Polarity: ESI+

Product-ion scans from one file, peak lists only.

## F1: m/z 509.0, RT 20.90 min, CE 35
344.9	6
381.0	6
434.8	100

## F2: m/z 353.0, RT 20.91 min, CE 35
202.0	9
216.0	7
218.9	7
224.7	69
225.9	13
226.9	36
228.9	10
230.0	11
230.9	8
242.7	20
244.8	23
278.8	12
288.9	48
296.7	100
297.9	8
314.8	14
324.8	10
335.1	18
336.1	7
342.9	8
343.9	13
352.9	13

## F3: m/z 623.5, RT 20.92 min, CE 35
235.2	7
263.2	8
307.0	5
321.2	5
326.2	10
332.3	11
344.3	22
350.3	8
361.3	4
403.1	11
431.2	13
495.1	10
553.4	4
605.4	46
606.4	100
614.1	5

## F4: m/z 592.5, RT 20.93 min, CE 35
216.2	6
234.1	13
321.4	22
337.3	6
341.1	10
355.3	17
372.3	7
373.4	10
383.3	7
390.2	9
408.2	52
410.2	16
411.3	7
428.3	21
446.3	16
464.2	8
464.9	10
520.3	6
521.4	10
574.4	100
583.2	33
584.0	21

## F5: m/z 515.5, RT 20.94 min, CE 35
158.0	5
175.1	32
208.1	5
224.9	7
242.0	27
257.2	44
271.2	15
274.2	11
278.3	5
341.3	16
365.0	10
367.2	5
368.2	6
382.2	6
385.3	8
387.1	9
441.0	9
455.2	5
473.3	5
497.4	25
498.4	100
499.5	7

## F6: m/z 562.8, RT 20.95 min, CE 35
489.7	5
544.9	19
545.5	8
553.5	54
554.1	100

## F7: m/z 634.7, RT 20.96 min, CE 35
484.4	10
504.8	11
506.4	24
507.3	16
524.9	11
526.9	10
542.2	18
543.0	29
556.5	12
557.6	11
559.9	13
560.9	10
566.6	19
568.3	10
570.5	16
574.0	21
616.4	100
617.4	72
618.2	17
625.4	16
626.2	22
634.9	11

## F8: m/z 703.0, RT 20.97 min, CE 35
307.0	33
434.9	54
552.5	9
553.1	17
554.1	7
557.9	7
570.7	6
573.0	9
575.0	100
575.8	15
593.0	7
612.5	12
628.6	22
629.7	9
638.6	27
639.8	12
646.8	6
684.7	39
685.5	14
693.1	10
694.2	16
702.7	7

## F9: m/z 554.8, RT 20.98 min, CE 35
227.1	6
325.2	4
340.5	9
355.3	6
404.2	6
404.9	15
413.6	35
414.5	4
426.2	15
427.0	12
449.1	6
471.4	8
480.0	6
480.9	6
490.3	12
491.1	7
494.5	6
536.3	15
537.2	8
545.2	100
546.1	26

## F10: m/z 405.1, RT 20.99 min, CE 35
255.0	10
273.0	7
275.1	7
289.0	27
290.0	7
295.0	11
315.1	7
329.0	16
331.1	18
340.9	18
341.9	10
345.0	100
346.0	9
348.9	9
350.8	11
351.8	9
360.0	9
361.0	8
386.8	16
388.0	20
396.5	9
404.9	6

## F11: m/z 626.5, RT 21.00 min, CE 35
427.5	19
475.9	39
476.9	48
498.2	62
499.0	77
515.8	21
518.6	18
539.2	18
545.2	22
551.9	48
553.3	64
554.1	97
558.7	38
562.3	100
563.1	45
566.2	25
580.6	22
608.0	84
608.8	52
609.5	52
617.3	77
618.0	73

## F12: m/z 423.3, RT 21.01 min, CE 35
272.8	29
295.1	100
309.2	16
312.9	36
318.0	15
331.2	20
333.1	26
348.8	82
351.9	21
358.8	22
360.1	18
363.9	17
365.1	13
366.1	16
367.0	26
380.8	19
394.7	30
405.1	48
406.1	28
413.7	13
414.6	18
423.0	19

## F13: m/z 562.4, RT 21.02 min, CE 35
544.8	22
553.7	100

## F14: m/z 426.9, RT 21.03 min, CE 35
214.9	100
232.7	40
241.0	58
241.9	17
258.8	12
296.9	13
298.0	22
298.9	39
307.0	36
308.0	12
315.2	8
316.8	12
345.0	89
352.9	13
359.1	14
363.1	11
382.4	17
407.1	9
408.2	24
409.0	33
410.0	11
417.5	12

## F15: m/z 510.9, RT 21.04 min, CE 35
307.1	25
324.8	7
326.0	14
344.9	38
347.0	13
360.8	12
378.8	6
382.9	63
400.7	20
435.0	14
435.8	30
436.9	100
447.1	7
450.9	6
455.0	6
490.9	6
492.2	7
493.1	21
494.1	6
501.3	16
502.0	18
510.7	6

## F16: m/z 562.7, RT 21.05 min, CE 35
489.7	4
544.9	18
545.6	6
553.8	100
554.5	10

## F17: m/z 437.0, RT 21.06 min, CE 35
309.0	21
345.0	100

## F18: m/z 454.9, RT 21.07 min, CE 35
243.0	6
269.9	100
287.6	17
344.9	10
391.1	4

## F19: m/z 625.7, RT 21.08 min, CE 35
345.2	10
346.1	13
475.0	18
476.2	18
497.2	39
498.0	33
534.2	10
550.7	16
551.9	15
553.1	14
557.0	20
561.3	21
562.1	16
565.0	11
581.7	11
606.9	13
607.5	59
608.4	100
609.3	19
616.2	25
617.1	21
625.9	11

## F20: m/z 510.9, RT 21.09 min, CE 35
306.9	30
324.9	8
325.9	14
345.0	31
347.0	11
360.9	12
382.9	73
400.2	12
400.8	14
418.9	9
435.2	27
436.0	46
437.0	100
446.4	10
447.3	8
451.0	8
490.9	10
492.3	13
493.2	20
494.2	7
501.7	26
502.3	8

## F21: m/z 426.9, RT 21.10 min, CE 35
215.0	70
232.6	24
240.8	100
241.9	7
258.7	21
296.8	7
297.9	25
298.8	23
306.9	15
308.1	5
315.6	6
316.8	9
344.9	53
352.9	6
359.1	6
370.8	9
382.2	12
406.0	7
408.2	14
409.2	15
410.1	7
417.7	8

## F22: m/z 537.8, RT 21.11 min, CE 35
281.1	25
282.1	19
298.4	11
299.1	20
299.9	15
300.9	9
307.3	8
351.8	40
352.9	11
381.3	12
408.9	49
410.0	36
462.9	22
464.0	14
474.2	13
475.0	13
477.3	14
478.2	9
519.4	100
520.1	70
521.0	23
528.2	21

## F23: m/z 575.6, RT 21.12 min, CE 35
307.0	100
308.1	13
390.0	4
390.9	7
425.0	5
447.2	39
454.9	10
457.0	12
483.1	8
500.8	20
515.2	5
557.4	12
558.1	53
566.2	12

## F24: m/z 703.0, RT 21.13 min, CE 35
307.1	42
435.0	58
537.0	12
552.9	13
553.7	8
558.1	18
572.8	8
575.1	100
591.0	9
592.5	8
611.0	12
611.8	8
628.1	8
629.0	15
638.6	33
640.0	9
682.2	9
683.3	12
684.8	49
685.6	18
693.5	23
702.9	15

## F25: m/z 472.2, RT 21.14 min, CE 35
242.9	13
286.8	100
304.7	26
307.1	11
344.0	38
345.0	89
361.4	18
397.3	12
398.0	24
399.1	17
401.1	11
407.9	19
409.1	16
411.2	13
418.8	11
427.9	12
435.8	23
453.5	31
454.3	16
455.1	13
462.7	19
463.4	32

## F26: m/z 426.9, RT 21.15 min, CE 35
214.8	42
232.7	10
240.8	100
258.9	13
296.9	6
297.9	30
299.0	20
307.1	27
308.0	8
315.8	5
345.1	62
352.8	7
359.0	7
362.1	6
363.0	7
370.9	8
382.5	10
383.9	6
408.3	18
409.1	12
410.0	6
427.2	6

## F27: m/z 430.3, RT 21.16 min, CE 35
245.0	62
300.1	39
302.0	58
307.1	96
342.1	81
345.1	46
346.2	65
354.9	44
356.1	78
358.8	74
359.9	100
365.9	61
370.5	41
372.0	34
372.9	51
374.9	37
384.8	55
386.0	45
401.8	59
412.1	56
412.9	51
420.5	77

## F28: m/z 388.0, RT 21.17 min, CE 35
244.0	36
258.1	87
260.0	53
275.1	43
277.6	78
302.8	33
313.0	59
314.1	35
324.9	100
327.8	41
329.1	73
331.7	33
332.8	36
342.8	48
345.0	51
346.0	33
350.2	33
359.9	90
370.2	91
372.4	37
379.0	33
387.6	50

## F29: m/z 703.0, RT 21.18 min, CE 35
307.0	27
435.0	39
552.7	23
558.2	9
571.2	7
573.0	10
575.1	100
583.0	6
590.0	11
610.9	6
615.9	7
628.8	25
633.8	7
638.4	21
639.1	6
642.3	11
646.5	6
658.5	9
684.3	9
685.1	24
693.8	16
701.0	9

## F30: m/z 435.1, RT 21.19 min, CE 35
307.0	100

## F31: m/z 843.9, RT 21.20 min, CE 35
648.1	14
658.5	39
670.3	9
674.5	12
676.0	11
677.7	20
693.7	43
715.7	100
751.7	16
754.1	18
760.9	11
766.2	10
768.3	17
769.2	32
769.8	54
779.6	35
780.7	17
799.3	19
825.3	29
826.3	51
827.4	18
834.9	13

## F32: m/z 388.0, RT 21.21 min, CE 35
243.9	41
257.1	43
258.0	94
259.9	35
273.9	31
277.9	68
313.1	33
314.0	49
324.0	34
325.1	61
330.0	34
331.3	39
333.0	38
342.9	58
344.0	28
345.0	50
359.9	45
362.4	42
370.2	100
378.6	29
379.3	35
388.3	40

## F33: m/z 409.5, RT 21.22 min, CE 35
207.8	18
277.5	23
281.0	21
294.2	74
295.2	17
299.8	16
307.1	19
335.0	31
337.0	18
341.2	17
345.2	44
346.0	33
347.0	22
349.0	16
350.1	17
351.3	23
351.9	100
352.9	22
365.2	24
391.2	37
392.3	29
400.8	30

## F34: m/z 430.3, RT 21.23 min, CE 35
218.9	25
244.9	85
300.0	36
301.5	63
307.2	27
341.3	30
342.1	47
345.0	38
345.8	54
355.8	64
358.3	38
359.6	100
367.2	31
369.9	26
372.9	29
375.1	36
389.8	27
401.8	39
402.7	29
412.1	80
413.1	44
420.7	52

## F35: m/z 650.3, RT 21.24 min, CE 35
363.3	40
454.9	9
474.2	7
500.1	8
501.0	10
516.1	10
521.9	35
540.8	10
542.9	7
560.0	12
575.8	10
586.1	7
586.9	13
589.3	9
591.1	7
606.5	70
631.7	18
632.5	57
633.2	100
634.2	76
641.2	13
650.4	12

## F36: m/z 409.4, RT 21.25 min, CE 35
146.9	11
207.9	9
259.9	12
277.7	17
281.0	14
294.2	82
299.1	10
299.9	17
334.9	13
345.1	22
346.0	20
347.0	13
351.6	100
353.0	11
354.3	9
365.1	9
369.0	10
391.1	17
392.1	19
394.5	9
399.9	9
400.6	11

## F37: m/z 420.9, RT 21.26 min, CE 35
257.0	21
291.0	22
306.9	92
329.1	29
331.1	48
345.1	51
346.0	55
347.0	38
349.1	21
353.0	28
357.1	29
363.2	22
364.5	25
365.3	31
377.2	34
378.2	54
392.8	26
402.2	42
403.1	88
411.4	100
412.2	41
420.9	24

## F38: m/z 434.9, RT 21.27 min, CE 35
307.1	100

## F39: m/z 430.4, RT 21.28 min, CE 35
244.8	63
262.9	20
302.0	67
318.9	20
320.2	21
342.1	46
344.7	39
346.1	24
348.3	23
355.0	45
356.0	100
358.9	33
359.9	74
362.0	23
365.9	30
366.9	29
374.1	29
384.9	20
389.8	28
412.0	50
421.0	37
421.8	22

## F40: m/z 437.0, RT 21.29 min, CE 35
309.1	19
344.9	100

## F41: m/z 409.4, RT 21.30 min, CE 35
147.0	8
207.8	15
224.9	9
276.4	11
277.7	14
281.0	9
282.1	11
294.2	90
298.7	9
299.9	9
335.0	11
345.0	22
346.0	28
347.1	10
351.7	100
352.8	18
354.1	9
391.3	28
392.3	16
394.2	9
400.0	16
401.0	10

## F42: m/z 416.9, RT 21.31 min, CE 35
158.0	5
175.1	100
237.0	4
242.2	5
250.1	5
254.3	29
363.3	11
398.5	13
399.4	28

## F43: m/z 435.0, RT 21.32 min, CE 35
307.0	100

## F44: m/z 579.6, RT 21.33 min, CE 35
299.2	13
307.0	23
308.0	13
308.9	16
310.0	17
311.0	35
429.0	100
429.9	24
451.1	83
452.1	16
475.1	15
486.9	27
504.7	94
505.9	19
515.1	24
518.9	13
559.2	18
560.7	23
561.4	54
562.1	49
570.2	57
570.9	29

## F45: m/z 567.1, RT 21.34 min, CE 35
307.1	28
308.1	14
381.9	28
399.6	19
416.9	61
434.8	35
435.9	33
439.0	87
440.0	16
456.9	18
475.1	100
492.9	94
502.7	19
506.8	13
509.0	25
523.2	13
548.5	22
549.3	32
550.0	21
557.1	15
558.0	29
558.7	17

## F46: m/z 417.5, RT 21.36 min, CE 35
175.0	100
176.0	46
204.9	48
214.9	37
231.8	60
249.6	40
254.2	14
255.2	23
286.9	17
288.9	42
306.8	27
325.1	14
342.9	57
345.0	43
349.0	19
353.9	86
364.4	25
397.3	20
399.3	42
400.3	45
407.6	14
408.6	16

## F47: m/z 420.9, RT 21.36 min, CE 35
207.9	26
208.9	19
271.1	14
291.9	21
307.0	36
328.9	14
331.1	36
345.1	46
346.0	25
346.9	40
356.4	14
357.3	13
360.1	22
363.3	14
364.9	14
365.8	14
378.3	22
392.0	19
402.2	41
403.0	30
411.5	100
421.0	14

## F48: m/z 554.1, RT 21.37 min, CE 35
227.1	5
325.3	5
340.3	6
355.4	5
404.3	14
413.5	35
426.1	13
439.9	7
448.9	5
471.5	10
480.1	5
489.4	4
490.0	11
490.8	6
493.3	15
494.4	6
535.4	5
536.1	15
545.1	100

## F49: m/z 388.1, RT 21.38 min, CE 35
244.0	46
258.0	78
259.9	77
275.1	37
277.8	81
295.0	29
313.1	38
323.7	52
325.0	100
328.1	30
330.0	32
332.4	33
333.0	35
342.6	46
346.1	28
360.0	34
370.1	100
371.0	29
376.4	32
378.6	44
379.7	51
388.1	37

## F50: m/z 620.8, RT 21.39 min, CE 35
408.1	15
428.4	10
436.2	19
470.2	12
471.1	43
492.1	35
493.1	100
510.8	14
538.4	14
546.1	14
547.0	24
552.4	25
556.7	52
557.8	11
560.2	24
575.5	38
600.1	11
601.0	17
602.3	75
603.1	86
611.2	28
612.2	59

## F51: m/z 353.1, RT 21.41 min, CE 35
171.9	14
202.0	18
216.0	12
218.9	16
224.8	100
225.9	22
226.9	60
230.0	10
235.0	10
242.7	30
244.0	16
244.7	30
278.9	22
285.1	10
288.9	72
296.1	18
296.9	90
314.7	18
335.0	25
337.9	11
342.8	12
352.9	15

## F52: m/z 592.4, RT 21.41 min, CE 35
341.2	5
355.1	5
408.2	15
410.3	6
441.9	8
443.1	6
464.0	18
465.0	26
481.5	8
482.9	9
517.3	4
518.0	7
518.9	6
519.8	5
527.3	7
528.2	6
529.0	4
532.2	7
537.0	6
574.6	37
583.1	100
583.9	46

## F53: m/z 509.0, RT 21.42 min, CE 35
345.0	6
380.8	6
434.9	100

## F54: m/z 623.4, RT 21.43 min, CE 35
235.2	9
263.1	11
274.2	6
307.1	5
321.3	5
326.3	9
332.1	15
344.3	30
350.2	7
361.2	7
403.2	11
420.4	4
431.2	18
434.9	5
495.1	12
507.4	4
558.5	5
563.2	4
605.0	10
605.8	73
606.4	100

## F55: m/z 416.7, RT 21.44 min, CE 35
157.9	5
175.0	100
204.9	5
250.1	6
254.1	26
287.9	4
345.0	5
363.3	11
398.2	12
399.5	34

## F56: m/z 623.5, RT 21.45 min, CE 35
235.1	6
257.2	5
263.1	10
274.2	4
307.0	4
326.3	5
332.1	13
343.1	4
344.2	29
350.2	9
403.3	7
431.2	14
495.1	9
605.5	54
606.4	100

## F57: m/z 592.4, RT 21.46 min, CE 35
321.1	4
355.3	5
408.3	7
428.3	7
442.0	9
443.0	4
464.2	11
465.0	18
482.7	4
500.0	5
517.8	11
519.0	10
520.1	5
523.6	4
528.3	7
532.0	6
534.2	4
550.3	6
574.4	34
575.3	8
583.2	100
584.1	40

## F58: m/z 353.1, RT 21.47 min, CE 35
171.8	10
202.0	19
215.8	12
224.8	68
225.8	16
226.9	35
228.9	12
229.9	8
242.8	18
244.1	11
244.8	28
263.0	9
279.0	11
285.0	11
288.9	45
296.7	100
308.0	7
314.6	17
324.7	13
335.0	22
336.1	11
343.8	10

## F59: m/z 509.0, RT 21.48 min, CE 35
345.1	8
381.0	8
434.9	100
500.2	7

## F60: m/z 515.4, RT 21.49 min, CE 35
158.0	6
175.0	37
214.1	5
225.0	10
242.1	28
257.1	56
271.1	18
274.2	11
323.2	5
341.2	19
365.0	10
367.4	7
368.3	5
382.1	7
385.3	10
387.1	7
402.3	5
440.9	9
455.1	6
496.8	5
497.6	36
498.4	100

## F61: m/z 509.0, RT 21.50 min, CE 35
345.0	11
381.0	13
434.8	100
491.1	4
500.5	5

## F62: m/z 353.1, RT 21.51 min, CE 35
171.8	10
201.9	13
215.9	14
219.0	10
224.8	100
225.9	22
226.9	42
229.0	7
230.1	9
242.7	26
244.7	37
262.3	7
278.9	10
289.1	42
295.8	9
296.9	92
314.8	12
324.8	9
334.4	7
335.1	17
336.0	7
352.9	13

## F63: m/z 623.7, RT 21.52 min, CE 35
235.2	7
257.2	4
263.1	9
274.2	5
307.0	7
326.3	8
332.2	14
344.2	29
350.2	7
361.4	4
403.2	9
431.2	16
435.1	10
495.2	14
605.5	48
606.4	100
